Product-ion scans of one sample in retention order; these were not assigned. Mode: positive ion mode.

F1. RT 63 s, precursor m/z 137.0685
above 50% of base peak	97.992 / 106.999 / 116.004
5-20%	98.993 / 99.986 / 108.993 / 114.983 / 117.004 / 125.009 / 127.987

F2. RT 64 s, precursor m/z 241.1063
above 50% of base peak	162.972
20-50%	180.982
5-20%	55.969 / 136.076 / 147.946 / 164.970 / 178.966 / 180.915 / 185.973 / 202.939

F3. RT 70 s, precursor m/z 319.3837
above 50% of base peak	162.972 / 240.984
20-50%	180.982
5-20%	163.976 / 164.971 / 239.082 / 241.989 / 242.982 / 258.993 / 287.208

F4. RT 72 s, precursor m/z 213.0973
above 50% of base peak	136.999 / 146.006 / 176.007
20-50%	97.992 / 116.004
5-20%	113.985 / 127.040 / 137.998 / 143.012 / 177.002

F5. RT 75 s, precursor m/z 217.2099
above 50% of base peak	136.999 / 146.005
20-50%	97.993 / 116.002 / 134.954 / 137.995
5-20%	107.000 / 139.003 / 147.002 / 176.007

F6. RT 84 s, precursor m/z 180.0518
above 50% of base peak	101.002
20-50%	100.075 / 102.998
5-20%	101.026 / 107.994 / 110.990 / 116.003 / 139.019 / 140.013 / 162.970

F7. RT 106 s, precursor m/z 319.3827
above 50% of base peak	162.971 / 240.986
20-50%	163.978 / 180.983
5-20%	135.124 / 164.965 / 181.994 / 237.077 / 260.002 / 299.211

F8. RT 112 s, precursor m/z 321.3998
above 50% of base peak	162.973
20-50%	319.219
5-20%	164.970 / 171.101 / 180.988 / 212.908 / 240.985 / 243.968 / 258.994 / 301.017

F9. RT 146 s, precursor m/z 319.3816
above 50% of base peak	162.972 / 240.986
20-50%	163.977 / 180.982
5-20%	182.982 / 239.975 / 241.994 / 242.985 / 258.996 / 279.927

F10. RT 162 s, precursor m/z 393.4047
above 50% of base peak	149.022 / 155.085 / 161.996 / 181.019 / 195.936 / 243.135 / 305.153 / 325.150 / 376.393 / 391.169

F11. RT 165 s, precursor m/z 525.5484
above 50% of base peak	218.010 / 228.932 / 234.956 / 295.102 / 314.119 / 322.168 / 331.209 / 388.130 / 409.063 / 522.412

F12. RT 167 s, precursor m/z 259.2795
above 50% of base peak	134.956
20-50%	125.099 / 158.095 / 162.971 / 172.045 / 178.947 / 197.041 / 197.970 / 221.065 / 257.244

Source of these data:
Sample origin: Cyanobacteria
Mass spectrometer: maXis
Preparation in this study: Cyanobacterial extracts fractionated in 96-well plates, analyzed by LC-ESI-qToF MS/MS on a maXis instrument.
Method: LC-ESI-qToF MS/MS, maXis
Data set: Cyanobacteria
